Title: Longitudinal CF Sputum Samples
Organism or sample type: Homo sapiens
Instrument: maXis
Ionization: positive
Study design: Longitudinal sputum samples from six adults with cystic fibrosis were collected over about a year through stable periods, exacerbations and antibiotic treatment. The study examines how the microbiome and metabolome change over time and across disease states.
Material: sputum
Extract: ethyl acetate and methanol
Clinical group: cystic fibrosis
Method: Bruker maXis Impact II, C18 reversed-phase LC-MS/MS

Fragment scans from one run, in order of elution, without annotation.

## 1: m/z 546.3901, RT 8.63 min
strong (>30%): 374.3786 392.3802 375.3853
medium (5-30%): 546.3825 393.3904 98.9844 155.0157 111.1229 473.3546 264.2645 161.1419 378.4077 135.0834 93.0709

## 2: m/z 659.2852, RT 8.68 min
strong (>30%): 659.2855
medium (5-30%): 639.3073 139.0754 628.4138
weak (<5%): 626.3555 640.3154 588.2961 253.1460 337.0960 166.0469 469.1305 394.0842 81.0735 641.3285

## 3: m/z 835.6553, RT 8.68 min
strong (>30%): 184.0724
medium (5-30%): 361.2770 653.5433 833.6502 774.5785 185.0766 651.5404 146.9828 747.4984 776.5892 186.0821 388.2906 577.5236 362.2742

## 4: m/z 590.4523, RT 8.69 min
strong (>30%): 590.4505 104.1087 184.0737
medium (5-30%): 240.0960 105.1097 125.0035 181.0285 86.0991 588.4311 87.1038 210.0645 519.2858 588.5453 279.1578

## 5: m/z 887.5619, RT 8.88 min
strong (>30%): 627.5309 184.0729 628.5270 629.5426
medium (5-30%): 283.0183 631.5551 341.3023 342.3140 885.5327 605.5455 185.0758 627.4776 185.1382 285.0266

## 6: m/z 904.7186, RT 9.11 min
strong (>30%): 184.0719
medium (5-30%): 904.7312 627.5137 283.0136 902.6807 628.5251 627.5596 845.6497 630.5555 788.6485 283.0432 629.5519 267.1743 604.1945

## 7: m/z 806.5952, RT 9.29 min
strong (>30%): 184.0733
medium (5-30%): 146.9822 749.5104 185.0764 751.5265 625.5124 361.2758
weak (<5%): 803.6606 621.4889 804.5380 627.5295 626.5188

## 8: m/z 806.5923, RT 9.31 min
strong (>30%): 184.0739
medium (5-30%): 749.5070 146.9821 625.5161 751.5206 337.2735
weak (<5%): 621.4864 361.2674 185.0764 627.5316 804.5461 803.6642 186.0804 623.4991

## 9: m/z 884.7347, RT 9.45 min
strong (>30%): 184.0733
medium (5-30%): 627.5361 341.3052 185.0734 283.0172 881.7075 124.9996 520.5069
weak (<5%): 587.4309 203.1860 562.2516 629.5262 882.7320 881.8189

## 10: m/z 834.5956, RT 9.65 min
strong (>30%): 184.0728 492.4774 264.2675 493.4773 236.2372 816.5834 834.5986
medium (5-30%): 146.9818 474.4638 361.2682 651.5305 653.5496 775.5234 265.2730

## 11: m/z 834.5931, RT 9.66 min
strong (>30%): 184.0726 492.4762 264.2673 236.2363 493.4778 474.4687
medium (5-30%): 834.5972 816.5892 361.2718 146.9825 265.2684 832.5950 775.5204 462.4615

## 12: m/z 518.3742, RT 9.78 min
strong (>30%): 361.1931 417.2517 305.1259 362.1973
medium (5-30%): 473.3174 418.2567
weak (<5%): 249.0638 250.0641 363.1875 419.2523 474.3698 207.1782 306.1312 170.9646

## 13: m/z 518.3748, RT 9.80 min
strong (>30%): 361.1906 305.1275
medium (5-30%): 417.2476 362.2064 473.3293 225.1442 305.1609 185.1322 306.1368 363.2017 257.0225 266.9930 362.8188

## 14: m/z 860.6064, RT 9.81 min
strong (>30%): 184.0737 262.2515 518.4891
medium (5-30%): 519.4933 185.0806 842.5978 857.7151 856.7098 500.4795 264.2730 280.2610 207.9996 263.2560 361.2793

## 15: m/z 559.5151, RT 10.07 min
strong (>30%): 559.5118
medium (5-30%): 557.4376 95.0877 267.9953
weak (<5%): 147.1193 425.2199

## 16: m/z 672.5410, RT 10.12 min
strong (>30%): 184.0732
medium (5-30%): 264.2714 236.2372
weak (<5%): 492.4856 185.0785 300.3124 229.2353

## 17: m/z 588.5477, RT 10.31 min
strong (>30%): 588.5552
medium (5-30%): 574.4257 489.4320 435.3521 497.2333 184.0692 133.0666 543.3614 425.4008 533.2958

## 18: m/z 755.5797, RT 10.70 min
strong (>30%): 184.0743
medium (5-30%): 337.2786 389.3072 613.5623 363.2899 339.2878 390.3112 614.5583 361.2701 338.2708 611.5408 752.5618 710.5201 709.5164

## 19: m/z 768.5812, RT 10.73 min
strong (>30%): 184.0725
medium (5-30%): 627.5399 361.2747 164.0092 603.5331 146.9868 195.0024 185.0776 709.5052
weak (<5%): 389.2958 628.5718 109.1059 628.5247 766.5540

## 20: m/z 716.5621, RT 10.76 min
strong (>30%): 184.0734 264.2676 577.5226
medium (5-30%): 578.5160 339.2907 518.4896 337.2792 655.4597 247.2377 519.4973 714.5438 252.2696 713.5108 308.2967

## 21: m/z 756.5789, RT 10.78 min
strong (>30%): 184.0728 337.2726
medium (5-30%): 339.2885 389.3028 613.5530 363.2876 614.5576 390.3107 338.2774 340.2919 333.3136 311.2932 391.3076 753.5533

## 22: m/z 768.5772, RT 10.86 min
strong (>30%): 184.0732
medium (5-30%): 627.5298 341.3086 185.0775
weak (<5%): 723.4783 710.5199 146.9814 712.5196 709.5198 726.4965 265.2583 628.5356 628.5659 766.5563

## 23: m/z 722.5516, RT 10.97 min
strong (>30%): 722.5532 184.0745
medium (5-30%): 361.2731
weak (<5%): 120.9682 681.4728 185.0776 679.4725 540.4765 664.4703 578.5298 145.9958 661.4399 561.5328 158.0943

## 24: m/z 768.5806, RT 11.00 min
strong (>30%): 184.0730
medium (5-30%): 146.9790 164.0102 727.4804 120.9657 710.5138 195.0043 577.5119 711.5375 185.0746 627.5388 625.5333 709.5108 628.5555

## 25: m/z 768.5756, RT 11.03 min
strong (>30%): 184.0726
medium (5-30%): 164.0070 768.5817 627.5251 195.0036 625.5241 727.4628 709.5202 185.0771 125.0008 704.5964 765.5458 708.4960
weak (<5%): 323.2037

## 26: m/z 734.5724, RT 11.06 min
strong (>30%): 184.0742
medium (5-30%): 591.5574 339.2919 393.2930 308.2988 185.0785 392.2922 155.0091
weak (<5%): 340.2965 590.5630 209.1421 732.6060 361.2765 245.1645

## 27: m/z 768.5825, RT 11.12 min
strong (>30%): 184.0744
medium (5-30%): 625.5270 627.5338 164.0111 626.5140 195.0062 184.1072 707.4908 766.5286
weak (<5%): 607.5020 487.2429 180.0629 765.5435 93.0740

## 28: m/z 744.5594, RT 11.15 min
strong (>30%): 184.0733 603.5308
medium (5-30%): 604.5377 605.5495 385.2711 606.5450 86.1028 364.2634 705.4855 683.4875
weak (<5%): 123.1219 109.0986 239.2398 600.5588

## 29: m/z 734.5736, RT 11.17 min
strong (>30%): 184.0730
medium (5-30%): 339.2886 340.2917 590.5649 185.0813 323.3081
weak (<5%): 591.5799 407.1715 551.5273 732.4995 169.0862 589.5549 338.2703 393.2894

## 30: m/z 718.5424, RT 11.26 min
strong (>30%): 184.0728 339.2901
medium (5-30%): 577.5194 578.5178 679.4763 498.2857 497.2749 579.5105 559.5024 107.0834 163.1534 655.4666 605.5424 184.1161

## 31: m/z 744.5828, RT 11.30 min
strong (>30%): 184.0751
medium (5-30%): 603.5370 605.5524 604.5348 363.1789 185.0802 164.9272 364.1901 95.0872 685.5135 419.2361
weak (<5%): 476.3078 600.5464 184.1773

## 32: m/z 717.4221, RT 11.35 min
strong (>30%): 497.2776 184.0732 577.5185 717.4264 498.2867
medium (5-30%): 578.5258 715.5846 714.5049 339.2907 340.2906 337.2640 123.0762 245.2264 441.2171

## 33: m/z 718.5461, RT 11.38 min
strong (>30%): 184.0728 577.5123
medium (5-30%): 497.2821 578.5134 579.5231 679.4574 677.4383 93.0666
weak (<5%): 498.3237 164.0097 318.1005 133.0903 293.2772 139.0685

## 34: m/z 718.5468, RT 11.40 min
strong (>30%): 184.0729 577.5256
medium (5-30%): 339.2899 578.5231 679.4664 164.0082 185.0765 86.0983 155.1820 498.2849 457.2170 599.5450 341.0193 715.5511

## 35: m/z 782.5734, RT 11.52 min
strong (>30%): 184.0738
medium (5-30%): 337.2725 782.5696 389.3062 639.5761 599.5137 641.5849 723.4987 601.5173 338.2832 339.2868
weak (<5%): 446.3380 780.5889 390.3043

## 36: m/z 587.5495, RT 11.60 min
strong (>30%): 587.5506
medium (5-30%): 585.5113 205.1165 352.3712 269.1381 205.0876 151.1465 443.2164 192.1866 260.1776 155.0714 164.1477 362.1039 585.5864

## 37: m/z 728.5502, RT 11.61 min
strong (>30%): 337.2721 339.2861 146.9805
medium (5-30%): 338.2734 184.0712 392.2896 669.4428 545.4465 589.5564 523.4720 164.0098 311.2943 306.2792 307.2975

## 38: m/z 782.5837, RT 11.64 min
strong (>30%): 184.0722 337.2727
medium (5-30%): 389.3087 339.2889 146.9837 338.2766 782.5750 640.5731 390.3046 725.4860 639.5674 599.4958 724.4891 601.5159

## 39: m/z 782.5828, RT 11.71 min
strong (>30%): 184.0733
medium (5-30%): 337.2722 389.3028 782.5839 725.5010 724.4927 338.2691 79.0522 728.5227 146.9813 362.2834 523.4623 601.5118
weak (<5%): 639.5728

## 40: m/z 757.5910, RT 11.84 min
strong (>30%): 184.0726
medium (5-30%): 337.2725 339.2892 614.5608 363.2917 613.5522 338.2744 340.2907 418.3081 615.5628 390.3083
weak (<5%): 365.2995 617.5489 754.5494

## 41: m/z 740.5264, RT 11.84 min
strong (>30%): 184.0725 603.5341
medium (5-30%): 599.5085 683.5010 239.2372 308.2925 134.1055 165.0065 577.5158 363.3190 600.5034 483.3648 682.4843 164.0121

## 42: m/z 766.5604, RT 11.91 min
strong (>30%): 184.0721
medium (5-30%): 164.0105 707.4911 625.5239 146.9844 762.5102 669.4658 763.5001 313.2812 708.5135 387.3515 723.4865 629.5783 583.5002

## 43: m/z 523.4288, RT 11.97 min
strong (>30%): 523.4276 250.2499
medium (5-30%): 235.1292 268.2771 99.0816 321.2513 270.3139 177.0850 183.0636 282.2872 279.1135 185.9917 331.2216 251.2498

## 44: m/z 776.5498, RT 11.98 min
strong (>30%): 184.0724
medium (5-30%): 774.5373 736.5476 385.2715 735.5551 733.5280 389.3068 772.5159 164.0087 731.4993 633.5745 732.5081 311.2935 337.1664

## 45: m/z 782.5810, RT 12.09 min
strong (>30%): 184.0762
medium (5-30%): 337.2780 389.3061 599.4988 601.5202 165.0000 146.9896 780.5863 642.5812 725.5156 597.5065 723.4831 301.2950 120.9674

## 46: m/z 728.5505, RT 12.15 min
strong (>30%): 337.2729 184.0726 339.2873
medium (5-30%): 545.4471 392.2911 146.9829 264.2666 338.2740 669.4396 523.4697 546.4510 670.4448 307.2916 308.2990

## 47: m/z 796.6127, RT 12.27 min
strong (>30%): 184.0728
medium (5-30%): 146.9808 794.6031 735.5493 737.5409 185.0759 740.5580 734.5125 610.5204 147.1279 207.9927 619.5187 589.5767 337.1275

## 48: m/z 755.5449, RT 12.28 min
strong (>30%): 184.0739 695.4615 571.4656 146.9812 164.0099 755.5454
medium (5-30%): 752.5467 337.2758 363.2973 123.1173 751.5357 365.3062 615.5588 120.9690

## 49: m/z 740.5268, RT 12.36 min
strong (>30%): 184.0720
medium (5-30%): 738.5219 681.4894 164.0041 578.5265 239.2409 487.1980 475.2285 577.5264 433.2351 205.1891 557.5142 138.9759 600.7501

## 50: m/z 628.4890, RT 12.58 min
strong (>30%): 560.4968 561.4981
medium (5-30%): 612.6050 147.0437 562.5107 237.0774 97.1331 184.1733 561.3257 369.1956 367.1727 467.3969 253.1475 412.3539

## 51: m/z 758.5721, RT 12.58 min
strong (>30%): 184.0732
medium (5-30%): 339.2849 755.5355 146.9790 184.1173 756.5541 695.4643
weak (<5%): 365.2967 573.4824 614.5735 332.3009 179.0991 425.2125 123.0421

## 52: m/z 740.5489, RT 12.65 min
strong (>30%): 184.0735
medium (5-30%): 681.4883 378.2804 738.5307 578.5164 740.5573 220.1016 171.1381 535.5002 361.2775 184.1131 537.5170 125.0000 594.2692

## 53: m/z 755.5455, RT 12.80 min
strong (>30%): 184.0736 571.4677 146.9789
medium (5-30%): 695.4508 572.4697 709.5056 339.2930 697.4922 613.5443 389.3076 550.5001 753.5673 337.2733 418.3064

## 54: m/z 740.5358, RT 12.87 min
strong (>30%): 184.0712
medium (5-30%): 164.0278 671.6053 683.4807 166.0981 535.5107 203.1767 337.2713 145.0495 681.4746 737.6840 577.5173 363.2838 145.9999

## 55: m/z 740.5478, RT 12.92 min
strong (>30%): 184.0716
medium (5-30%): 146.9846 695.4943 740.5528 681.4690 184.1321 694.4955 682.4787 670.6097 253.1101 293.1656 577.5045 337.2827 600.5066

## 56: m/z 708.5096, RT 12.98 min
strong (>30%): 184.0739 607.3876
medium (5-30%): 663.4485 551.3295 495.2661 664.4581 552.3280 608.3931 185.0762 311.3021 706.5374 496.2615
weak (<5%): 609.3955 439.1983

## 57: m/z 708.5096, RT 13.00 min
strong (>30%): 551.3270 607.3875 184.0748 663.4538 495.2637 608.3935 664.4598 552.3290
medium (5-30%): 496.2665 609.4003 665.4662 185.0758 706.5156 553.3322

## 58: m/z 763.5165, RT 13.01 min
strong (>30%): 184.0729 101.0719
medium (5-30%): 707.4976 708.5020 583.4962 561.5231 279.2700 146.9789 625.5104
weak (<5%): 760.5980 100.1117 761.5737 495.2810 761.6320

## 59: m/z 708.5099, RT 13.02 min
strong (>30%): 663.4508 607.3891 551.3260 495.2663 608.3918 664.4533 552.3271
medium (5-30%): 184.0715 496.2645 665.4569 553.3369 609.4020 439.2058 440.2000

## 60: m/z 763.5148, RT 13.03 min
strong (>30%): 101.0715 184.0732
medium (5-30%): 707.4961 561.5252 760.5968 583.5104 761.6205 102.0793 759.6134
weak (<5%): 98.0732 185.0867 761.5857 100.1145 577.5416

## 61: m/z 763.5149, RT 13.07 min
strong (>30%): 101.0712 184.0726
medium (5-30%): 185.0773 707.4969 708.5052 98.0731 146.9819 625.5170 125.0009 761.5882
weak (<5%): 102.0681 760.5878 184.1177 759.5807

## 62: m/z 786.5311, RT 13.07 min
strong (>30%): 184.0729 124.0875
medium (5-30%): 125.0834 607.3853 122.1011
weak (<5%): 185.0758 146.9791 783.5624 605.5497 784.5787 551.3231

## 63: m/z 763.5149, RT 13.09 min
strong (>30%): 101.0720 184.0732
medium (5-30%): 707.4952 185.0763 102.0712 608.3829 760.5815
weak (<5%): 164.0078 583.5081 708.4973 759.5806 146.9767

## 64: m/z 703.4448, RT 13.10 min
strong (>30%): 184.0740
medium (5-30%): 685.4276 607.3917 551.3203 339.2866 686.4479 495.2639 663.4653 279.2737
weak (<5%): 701.4041 337.2698 687.4593 701.5355 340.2972

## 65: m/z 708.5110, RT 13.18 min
strong (>30%): 184.0732
medium (5-30%): 607.3879 663.4491 551.3289 495.2631 185.0747 664.4528 608.3900
weak (<5%): 552.3325 496.2683

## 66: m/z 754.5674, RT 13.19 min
strong (>30%): 184.0729
medium (5-30%): 146.9828 337.2683 697.4823 695.4616 613.5485 361.2709 549.4819 339.2844 573.4752
weak (<5%): 120.9671 751.5352 698.4847 363.2861

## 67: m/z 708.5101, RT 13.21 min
strong (>30%): 184.0726
medium (5-30%): 607.3921 663.4573 495.2640 551.3205 185.0759 664.4561
weak (<5%): 608.3990 706.5340 186.0797 552.3325

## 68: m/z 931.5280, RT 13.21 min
strong (>30%): 931.5241 286.9886
medium (5-30%): 283.0118 304.9929 928.5350 627.5531 287.1405
weak (<5%): 780.5363 881.5206 272.1275 653.5439 795.5977 297.1781 226.9481

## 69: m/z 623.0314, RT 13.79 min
strong (>30%): 623.0294 558.0252 477.9987 245.9333 540.0083
medium (5-30%): 393.9024 418.7624 415.8610 445.2591 351.9521 602.0485 186.9953 394.3492 452.8267
